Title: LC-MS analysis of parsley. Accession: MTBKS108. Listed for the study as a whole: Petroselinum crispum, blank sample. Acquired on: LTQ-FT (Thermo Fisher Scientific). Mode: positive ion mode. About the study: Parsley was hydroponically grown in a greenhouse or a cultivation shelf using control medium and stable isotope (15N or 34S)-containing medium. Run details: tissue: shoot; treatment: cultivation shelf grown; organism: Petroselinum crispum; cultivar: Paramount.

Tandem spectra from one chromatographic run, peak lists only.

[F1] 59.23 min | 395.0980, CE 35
378.252: 16;
377.235: 17;
292.102: 6;
291.067: 5;
274.099: 3;
273.158: 3;
232.045: 15;
231.092: 15;
213.116: 6;
165.121: 3;
147.889: 45;
146.927: 100;
126.920: 7;
118.974: 3

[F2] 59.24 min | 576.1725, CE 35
568.366: 15;
559.516: 51;
558.512: 100;
546.630: 12;
533.289: 16;
532.355: 9;
503.492: 11;
497.402: 9;
495.279: 14;
441.440: 15;
396.396: 12;
395.400: 54;
394.781: 16;
367.182: 15

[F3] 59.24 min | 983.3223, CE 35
965.798: 22;
951.500: 9;
851.214: 15;
815.536: 14;
797.157: 10;
736.361: 29;
735.116: 49;
724.617: 9;
685.415: 11;
673.270: 13;
573.565: 10;
520.290: 44;
519.182: 100;
499.186: 9

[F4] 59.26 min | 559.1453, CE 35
542.391: 22;
541.320: 100;
540.135: 74;
538.256: 18;
523.240: 22;
513.196: 19;
497.580: 16;
479.734: 16;
429.209: 22;
411.150: 18;
395.129: 32;
394.444: 15;
337.014: 19;
311.212: 18

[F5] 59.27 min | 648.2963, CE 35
630.452: 13;
629.733: 3;
615.434: 3;
573.409: 21;
519.255: 100;
501.401: 11;
500.713: 3;
444.298: 5;
399.211: 3;
388.225: 2;
373.265: 6;
317.224: 3;
291.240: 2;
275.161: 3

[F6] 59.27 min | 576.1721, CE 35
560.121: 25;
559.310: 45;
558.373: 100;
542.452: 15;
541.204: 28;
540.248: 23;
496.381: 22;
463.836: 15;
439.534: 15;
400.419: 15;
396.196: 33;
394.684: 35;
385.310: 22;
377.411: 15

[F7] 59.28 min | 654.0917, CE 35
636.263: 13;
635.299: 26;
608.045: 16;
579.369: 7;
572.191: 8;
522.203: 21;
521.241: 100;
520.396: 54;
519.078: 26;
490.743: 7;
435.307: 8;
273.143: 55;
272.133: 78;
271.116: 75

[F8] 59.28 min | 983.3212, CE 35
966.322: 27;
965.255: 42;
948.445: 14;
922.893: 11;
822.330: 20;
819.557: 15;
759.452: 11;
735.262: 13;
698.090: 8;
667.117: 9;
634.256: 15;
542.922: 8;
519.097: 100;
313.166: 7

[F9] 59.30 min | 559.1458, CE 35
549.820: 23;
542.389: 16;
541.337: 100;
540.511: 81;
522.984: 19;
520.507: 15;
473.134: 21;
429.200: 24;
394.839: 32;
379.178: 15;
358.959: 16;
348.210: 18;
211.084: 30;
168.975: 18

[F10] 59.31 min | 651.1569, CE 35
632.493: 1;
565.245: 6;
521.303: 2;
519.145: 64;
501.243: 1;
475.235: 4;
433.198: 5;
403.238: 2;
313.114: 1;
271.091: 100

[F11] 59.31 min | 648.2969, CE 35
630.457: 13;
629.856: 6;
615.375: 3;
604.207: 3;
573.443: 22;
519.296: 100;
501.367: 11;
444.158: 5;
399.246: 3;
388.223: 2;
373.213: 7;
317.255: 5;
291.199: 3;
263.173: 4

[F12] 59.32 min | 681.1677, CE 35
663.345: 3;
662.365: 2;
637.416: 1;
626.780: 1;
595.192: 7;
549.150: 58;
505.279: 4;
463.032: 5;
433.124: 2;
343.236: 1;
301.102: 100;
286.164: 8;
258.229: 1

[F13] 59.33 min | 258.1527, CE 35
240.956: 27;
240.069: 12;
216.032: 2;
212.226: 3;
168.988: 11;
154.108: 6;
153.126: 2;
138.060: 2;
137.013: 100;
121.904: 27;
119.921: 16;
94.949: 8;
92.875: 1;
80.957: 12

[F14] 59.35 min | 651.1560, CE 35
632.332: 1;
565.107: 6;
521.339: 2;
519.135: 65;
501.216: 1;
475.216: 4;
433.228: 4;
403.182: 2;
271.089: 100

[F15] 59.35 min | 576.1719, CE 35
567.311: 7;
558.696: 100;
557.336: 45;
547.399: 11;
543.500: 11;
539.391: 10;
531.161: 26;
441.831: 8;
394.975: 94;
381.017: 8;
375.147: 12;
363.315: 7;
310.122: 9;
303.291: 9

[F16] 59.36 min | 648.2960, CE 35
630.362: 11;
629.464: 3;
616.320: 3;
615.363: 2;
573.408: 23;
519.200: 100;
501.365: 14;
444.160: 6;
399.223: 3;
373.134: 10;
317.116: 5;
291.042: 2;
275.208: 3;
263.157: 4

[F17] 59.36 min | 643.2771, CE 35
625.430: 4;
611.394: 4;
522.309: 100;
520.291: 2;
490.259: 3;
478.316: 4

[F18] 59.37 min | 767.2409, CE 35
749.623: 17;
748.857: 60;
731.207: 28;
699.525: 15;
680.462: 13;
575.072: 14;
561.266: 15;
557.302: 28;
551.104: 21;
550.124: 42;
549.489: 26;
303.119: 18;
302.081: 38;
301.137: 100

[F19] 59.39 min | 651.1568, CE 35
633.223: 1;
632.391: 1;
565.254: 6;
521.286: 1;
519.150: 66;
501.242: 1;
475.170: 5;
433.178: 6;
403.286: 2;
271.095: 100

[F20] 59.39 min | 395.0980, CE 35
377.242: 18;
376.409: 2;
359.151: 1;
348.354: 1;
291.151: 10;
273.211: 3;
230.994: 10;
213.060: 2;
196.209: 2;
187.100: 2;
164.999: 4;
146.902: 100;
126.945: 4;
118.969: 5

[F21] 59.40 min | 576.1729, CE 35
566.441: 7;
558.496: 54;
557.301: 31;
548.482: 5;
534.194: 7;
516.726: 8;
485.310: 5;
476.906: 11;
451.821: 7;
395.059: 100;
378.340: 6;
359.169: 12;
319.399: 5;
215.111: 5

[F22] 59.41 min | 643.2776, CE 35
625.181: 3;
611.302: 4;
522.296: 100;
520.399: 3;
490.270: 1;
478.376: 3

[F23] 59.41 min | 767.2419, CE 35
749.323: 58;
748.449: 39;
733.874: 21;
689.146: 17;
561.085: 25;
551.180: 34;
550.240: 65;
549.209: 48;
519.011: 22;
345.209: 14;
302.200: 100;
301.260: 91;
287.144: 22;
271.022: 24

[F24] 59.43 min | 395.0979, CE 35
385.890: 2;
377.284: 19;
376.223: 2;
359.277: 1;
291.191: 12;
273.206: 2;
255.116: 1;
231.119: 11;
212.946: 2;
196.058: 2;
165.058: 5;
146.975: 100;
126.977: 4;
118.898: 3

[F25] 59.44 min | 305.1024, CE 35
202.968: 100

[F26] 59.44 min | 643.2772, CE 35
625.304: 4;
611.325: 4;
599.311: 1;
522.269: 100;
520.383: 4;
508.354: 1;
490.302: 2;
478.391: 5

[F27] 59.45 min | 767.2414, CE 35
749.431: 41;
748.431: 30;
731.174: 14;
713.200: 14;
686.427: 15;
680.234: 17;
635.248: 14;
633.182: 14;
587.358: 14;
550.270: 33;
549.135: 30;
519.240: 33;
302.290: 30;
301.211: 100

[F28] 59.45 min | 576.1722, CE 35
566.858: 10;
559.209: 14;
558.320: 47;
557.243: 41;
548.560: 21;
544.502: 12;
541.287: 11;
531.274: 25;
528.943: 10;
494.134: 8;
487.129: 8;
468.873: 10;
414.131: 7;
395.080: 100

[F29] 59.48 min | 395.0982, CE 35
377.243: 17;
291.189: 11;
273.150: 2;
231.029: 7;
196.077: 1;
165.025: 4;
146.929: 100;
126.943: 3;
118.978: 3

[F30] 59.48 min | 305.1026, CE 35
287.165: 1;
202.998: 100

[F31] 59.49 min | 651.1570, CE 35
634.340: 2;
566.213: 2;
565.133: 5;
520.242: 33;
519.163: 63;
501.098: 2;
476.133: 1;
475.180: 3;
434.168: 2;
433.189: 4;
403.212: 2;
272.168: 30;
271.074: 100

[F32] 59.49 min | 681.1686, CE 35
663.172: 3;
662.316: 3;
637.212: 2;
636.487: 1;
595.203: 5;
549.203: 48;
505.111: 2;
463.160: 3;
433.001: 1;
301.101: 100;
286.202: 10;
258.202: 2

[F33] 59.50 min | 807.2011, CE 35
789.130: 87;
788.497: 44;
756.986: 17;
742.495: 19;
713.309: 15;
705.278: 24;
673.415: 37;
654.831: 26;
595.223: 74;
577.154: 42;
538.705: 15;
520.334: 52;
519.297: 100;
271.025: 70

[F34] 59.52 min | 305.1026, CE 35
202.996: 100

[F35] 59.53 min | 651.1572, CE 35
634.284: 2;
633.276: 2;
566.228: 5;
565.158: 4;
520.267: 31;
519.212: 58;
476.113: 1;
475.180: 3;
434.283: 2;
433.150: 5;
403.184: 2;
272.163: 28;
271.069: 100

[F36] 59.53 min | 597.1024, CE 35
582.421: 10;
579.383: 40;
578.573: 9;
553.243: 89;
552.550: 22;
550.521: 11;
535.279: 15;
525.251: 17;
515.144: 15;
444.371: 10;
433.122: 100;
432.269: 9;
389.130: 8;
302.038: 10

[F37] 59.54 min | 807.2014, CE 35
797.454: 14;
789.212: 100;
788.353: 82;
761.643: 23;
683.056: 28;
675.140: 30;
626.434: 18;
595.322: 45;
558.232: 36;
520.164: 28;
519.131: 76;
357.226: 20;
316.324: 16;
271.196: 36

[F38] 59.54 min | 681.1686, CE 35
663.340: 3;
662.523: 3;
649.298: 1;
644.417: 1;
595.075: 6;
591.392: 1;
549.232: 48;
531.082: 2;
505.185: 4;
463.104: 4;
433.208: 2;
301.131: 100;
286.127: 10

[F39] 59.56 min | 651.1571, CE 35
633.205: 2;
607.235: 1;
566.279: 3;
565.116: 6;
520.247: 25;
519.151: 58;
501.197: 1;
475.090: 3;
434.062: 2;
433.101: 3;
403.266: 2;
272.115: 25;
271.078: 100

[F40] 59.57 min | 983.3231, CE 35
918.101: 5;
780.333: 2;
735.323: 8;
651.432: 8;
615.568: 3;
595.416: 3;
571.402: 3;
553.290: 4;
519.225: 100;
433.294: 7;
403.307: 3;
367.191: 3;
323.111: 3;
313.369: 3

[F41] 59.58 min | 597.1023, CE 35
579.397: 35;
578.550: 36;
564.428: 5;
560.435: 13;
553.173: 100;
551.480: 5;
511.105: 12;
465.502: 5;
464.332: 7;
460.021: 7;
445.455: 5;
433.200: 63;
389.172: 11;
302.242: 8

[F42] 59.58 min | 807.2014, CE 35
797.638: 14;
789.380: 55;
788.666: 100;
771.051: 22;
731.229: 13;
648.327: 14;
645.554: 16;
615.548: 12;
595.078: 21;
577.063: 29;
520.100: 22;
519.235: 80;
464.219: 12;
271.090: 59

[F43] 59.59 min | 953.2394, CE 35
937.245: 24;
909.482: 54;
898.977: 26;
849.066: 45;
818.384: 59;
813.751: 35;
796.242: 100;
732.768: 52;
687.048: 35;
634.159: 47;
628.300: 35;
615.469: 28;
432.923: 31;
417.217: 24

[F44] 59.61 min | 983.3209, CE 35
965.246: 7;
946.369: 3;
939.328: 3;
936.289: 2;
916.630: 3;
763.830: 2;
763.136: 4;
735.338: 17;
721.332: 12;
717.271: 6;
651.153: 2;
614.599: 4;
519.218: 100;
433.037: 12

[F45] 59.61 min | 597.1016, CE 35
579.406: 65;
578.394: 52;
573.344: 7;
553.250: 83;
552.596: 29;
537.644: 6;
489.047: 11;
433.063: 100;
389.149: 10;
348.182: 8;
338.984: 7;
313.112: 7;
302.172: 8;
301.145: 10

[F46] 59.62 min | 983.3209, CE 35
966.234: 15;
965.397: 20;
940.061: 3;
736.527: 4;
735.385: 25;
600.530: 3;
589.155: 4;
571.089: 4;
520.279: 45;
519.156: 100;
475.224: 6;
433.071: 6;
385.384: 3;
283.255: 6

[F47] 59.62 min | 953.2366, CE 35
934.468: 56;
889.938: 32;
887.295: 32;
871.247: 50;
796.245: 100;
795.147: 27;
776.217: 35;
643.125: 27;
634.311: 38;
598.205: 40;
555.513: 27;
313.171: 37;
282.810: 81;
271.138: 52

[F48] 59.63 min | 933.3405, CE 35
915.555: 9;
909.549: 8;
897.149: 4;
851.507: 4;
685.402: 27;
667.411: 5;
645.436: 4;
626.946: 4;
519.099: 100;
433.440: 3;
415.283: 3;
379.302: 3;
349.344: 3;
271.246: 50

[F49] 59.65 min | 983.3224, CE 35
965.053: 10;
947.529: 3;
946.539: 6;
940.797: 5;
835.570: 3;
735.236: 27;
720.254: 3;
717.418: 3;
585.451: 4;
543.194: 3;
519.206: 100;
433.236: 4;
367.152: 7;
307.372: 4

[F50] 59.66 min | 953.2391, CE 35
935.472: 39;
909.384: 47;
855.893: 93;
819.254: 47;
818.627: 65;
795.418: 47;
732.551: 43;
645.174: 55;
643.307: 63;
634.615: 55;
612.330: 47;
569.687: 43;
437.185: 71;
394.411: 100

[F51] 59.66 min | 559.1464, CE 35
549.402: 26;
542.535: 10;
541.266: 100;
540.349: 39;
533.783: 10;
530.644: 11;
528.232: 10;
523.352: 11;
512.149: 10;
501.350: 11;
440.808: 12;
373.175: 10;
339.670: 9;
291.166: 10

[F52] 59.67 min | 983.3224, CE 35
966.125: 5;
965.525: 13;
959.663: 6;
939.096: 5;
930.383: 5;
851.925: 6;
844.786: 5;
833.655: 8;
821.668: 4;
736.359: 22;
735.225: 17;
520.155: 45;
519.132: 100;
383.306: 6

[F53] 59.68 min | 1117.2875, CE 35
1098.317: 100;
1026.409: 30;
989.452: 29;
899.205: 26;
797.652: 43;
789.468: 36;
573.699: 91;
491.697: 58

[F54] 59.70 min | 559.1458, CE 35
550.027: 46;
541.274: 100;
540.203: 48;
534.972: 19;
523.451: 26;
515.258: 22;
513.680: 13;
510.047: 22;
506.178: 16;
500.321: 23;
499.561: 15;
452.257: 16;
402.135: 14;
395.041: 16

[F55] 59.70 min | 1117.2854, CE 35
1099.013: 54;
1098.384: 88;
1034.642: 51;
868.678: 100;
807.594: 71;
761.517: 48;
717.531: 88;
711.253: 77

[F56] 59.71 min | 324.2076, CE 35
306.217: 2;
268.176: 100;
212.178: 4

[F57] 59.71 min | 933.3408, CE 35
922.077: 15;
914.792: 15;
889.249: 7;
791.700: 4;
727.385: 4;
708.301: 4;
705.901: 5;
685.438: 35;
684.637: 5;
668.790: 4;
667.302: 12;
519.183: 100;
433.422: 7;
271.077: 30

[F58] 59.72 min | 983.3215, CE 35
966.702: 7;
965.863: 19;
948.240: 9;
947.145: 6;
897.271: 6;
831.225: 8;
820.131: 5;
736.474: 5;
735.260: 16;
651.590: 9;
572.956: 5;
520.313: 16;
519.280: 100;
333.340: 6

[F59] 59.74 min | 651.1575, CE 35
633.369: 1;
607.269: 1;
565.142: 5;
519.197: 65;
501.082: 1;
475.267: 4;
433.179: 6;
403.300: 2;
271.054: 100

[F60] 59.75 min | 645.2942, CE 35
627.241: 1;
613.277: 100;
595.358: 3;
522.248: 7;
492.255: 1;
490.373: 4;
460.347: 2;
448.314: 2;
399.160: 2;
367.166: 1;
299.286: 1

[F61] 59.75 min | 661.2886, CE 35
643.419: 22;
642.730: 9;
629.330: 100;
611.259: 12;
585.343: 9;
538.276: 32;
524.438: 3;
522.257: 3;
508.310: 11;
506.376: 3;
496.227: 8;
464.254: 3;
357.139: 4;
325.115: 3

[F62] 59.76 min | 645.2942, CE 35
614.326: 62;
613.342: 100;
596.344: 2;
595.323: 2;
523.362: 5;
522.282: 7;
492.320: 2;
491.371: 2;
490.273: 4;
449.331: 1;
448.354: 2;
399.165: 2;
367.209: 1;
299.297: 2

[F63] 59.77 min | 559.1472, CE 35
549.435: 10;
541.284: 100;
540.364: 47;
530.075: 13;
527.433: 10;
477.297: 9;
467.516: 17;
430.971: 9;
428.263: 11;
395.188: 10;
382.372: 12;
281.105: 16;
273.974: 11;
271.038: 13

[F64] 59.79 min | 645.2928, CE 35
613.274: 100;
595.331: 4;
522.219: 7;
492.368: 2;
490.258: 4;
477.278: 1;
460.348: 1;
448.263: 2;
399.145: 1;
299.199: 2

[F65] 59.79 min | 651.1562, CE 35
632.629: 1;
565.138: 6;
519.175: 64;
501.255: 1;
475.200: 3;
433.233: 6;
403.232: 2;
271.073: 100

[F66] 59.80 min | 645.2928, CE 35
614.291: 69;
613.331: 100;
596.385: 3;
595.351: 2;
523.375: 5;
522.245: 8;
492.297: 2;
491.270: 2;
490.277: 4;
460.310: 1;
449.359: 2;
448.277: 3;
399.058: 1;
299.154: 2

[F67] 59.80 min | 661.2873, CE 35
643.436: 34;
642.695: 12;
629.422: 100;
628.801: 23;
611.399: 13;
585.324: 9;
538.227: 42;
522.365: 4;
508.353: 16;
506.365: 3;
496.243: 11;
464.264: 6;
357.019: 3;
325.147: 6

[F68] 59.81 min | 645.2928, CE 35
629.395: 2;
615.289: 100;
614.314: 98;
613.589: 12;
597.291: 4;
596.385: 3;
524.327: 5;
523.354: 8;
522.425: 3;
492.320: 3;
491.339: 3;
478.325: 2;
450.412: 2;
449.435: 2

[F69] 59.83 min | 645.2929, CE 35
613.284: 100;
595.369: 3;
522.268: 7;
492.337: 2;
490.356: 5;
460.273: 2;
448.369: 3;
399.167: 1;
299.262: 2

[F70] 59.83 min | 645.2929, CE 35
614.274: 7;
613.322: 100;
595.401: 3;
522.300: 7;
492.413: 2;
490.287: 4;
460.394: 1;
448.300: 2;
399.205: 1;
299.323: 2

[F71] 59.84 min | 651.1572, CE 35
607.312: 1;
565.219: 6;
519.227: 65;
501.120: 2;
475.249: 5;
433.099: 5;
403.263: 2;
313.163: 1;
271.077: 100

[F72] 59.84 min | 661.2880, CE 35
643.321: 30;
642.510: 6;
629.259: 100;
611.272: 10;
585.368: 8;
538.205: 27;
524.286: 2;
522.199: 3;
508.357: 15;
506.318: 2;
496.220: 10;
464.340: 3;
357.219: 4;
325.223: 7

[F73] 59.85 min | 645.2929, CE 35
615.277: 22;
614.264: 100;
596.359: 2;
524.310: 2;
523.310: 6;
522.383: 2;
493.374: 2;
492.362: 1;
491.265: 3;
490.234: 1;
449.321: 1;
448.364: 1;
299.209: 1

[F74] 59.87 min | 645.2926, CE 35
615.282: 23;
614.294: 100;
597.384: 1;
596.300: 2;
524.319: 2;
523.283: 7;
522.294: 1;
493.254: 1;
492.370: 1;
491.294: 3;
449.281: 1

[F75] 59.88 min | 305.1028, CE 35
202.951: 100

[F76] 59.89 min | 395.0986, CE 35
381.311: 2;
377.324: 18;
368.284: 1;
367.376: 1;
291.145: 10;
255.195: 1;
231.040: 6;
213.051: 1;
164.989: 4;
146.982: 100;
126.984: 3;
119.030: 5

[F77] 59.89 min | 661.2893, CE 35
644.338: 25;
643.321: 20;
630.261: 100;
629.290: 71;
612.249: 10;
611.336: 11;
586.393: 6;
539.273: 16;
538.294: 14;
509.474: 8;
508.353: 9;
497.355: 7;
496.267: 9;
465.291: 7

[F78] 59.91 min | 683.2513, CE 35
651.301: 100;
607.409: 2;
550.323: 1;
302.163: 2;
301.140: 2

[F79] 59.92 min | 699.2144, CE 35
671.250: 3;
667.198: 100;
666.166: 22;
577.235: 7;
576.226: 41;
575.327: 12;
574.490: 4;
548.308: 1;
546.248: 5;
545.209: 3;
544.253: 12;
543.252: 3;
534.303: 6

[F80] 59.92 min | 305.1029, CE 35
287.174: 1;
202.994: 100

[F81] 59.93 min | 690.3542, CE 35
678.281: 1;
672.434: 3;
670.319: 100;
645.269: 36;
613.440: 1

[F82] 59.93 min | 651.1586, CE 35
633.530: 2;
619.407: 2;
566.160: 5;
565.201: 7;
520.248: 52;
519.160: 53;
501.250: 2;
476.214: 3;
475.203: 2;
434.285: 2;
433.221: 5;
403.292: 2;
272.071: 51;
271.078: 100

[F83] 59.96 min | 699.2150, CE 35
671.307: 4;
667.221: 100;
666.170: 21;
639.350: 1;
577.203: 8;
576.219: 48;
575.366: 14;
574.330: 4;
546.268: 6;
545.201: 3;
544.224: 13;
543.315: 4;
534.239: 7;
502.294: 1

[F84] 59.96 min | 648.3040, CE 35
616.324: 99;
615.336: 100;
614.532: 17;
613.346: 3;
598.429: 3;
597.445: 3;
525.259: 5;
524.317: 8;
523.390: 3;
494.314: 2;
493.389: 5;
492.316: 4;
491.329: 2;
480.207: 2

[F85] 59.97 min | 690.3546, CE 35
671.915: 4;
670.344: 100;
646.027: 2;
645.176: 20;
638.543: 1;
613.150: 1

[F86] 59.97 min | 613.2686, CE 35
595.315: 58;
585.425: 6;
567.513: 8;
490.322: 37;
478.318: 6;
477.208: 42;
476.319: 32;
460.274: 55;
450.368: 8;
449.296: 27;
448.268: 100;
430.345: 6;
311.202: 5;
285.284: 4

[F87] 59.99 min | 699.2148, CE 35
671.285: 4;
667.277: 100;
666.163: 25;
639.169: 1;
577.252: 8;
576.221: 52;
575.324: 16;
574.421: 6;
548.231: 1;
546.333: 6;
545.199: 4;
544.157: 14;
543.267: 3;
534.325: 7

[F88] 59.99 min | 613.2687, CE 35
595.345: 63;
585.452: 4;
567.392: 8;
490.263: 33;
478.348: 8;
477.215: 35;
476.429: 35;
460.232: 57;
450.294: 5;
449.304: 27;
448.247: 100;
430.309: 6;
337.223: 3;
311.209: 5

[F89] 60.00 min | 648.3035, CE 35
616.287: 67;
615.315: 100;
614.634: 15;
613.284: 3;
598.436: 2;
597.391: 2;
525.378: 3;
524.333: 6;
523.425: 2;
493.306: 2;
492.297: 4;
491.310: 2;
450.490: 2;
449.339: 2

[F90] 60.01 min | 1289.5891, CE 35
1270.721: 91;
1269.814: 54;
1159.313: 76;
1127.778: 34;
1108.542: 46;
683.134: 54;
646.327: 50;
645.219: 100;
490.384: 70

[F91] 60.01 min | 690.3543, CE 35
674.239: 2;
672.314: 2;
670.336: 100;
658.223: 4;
645.373: 25;
644.265: 1;
642.221: 1
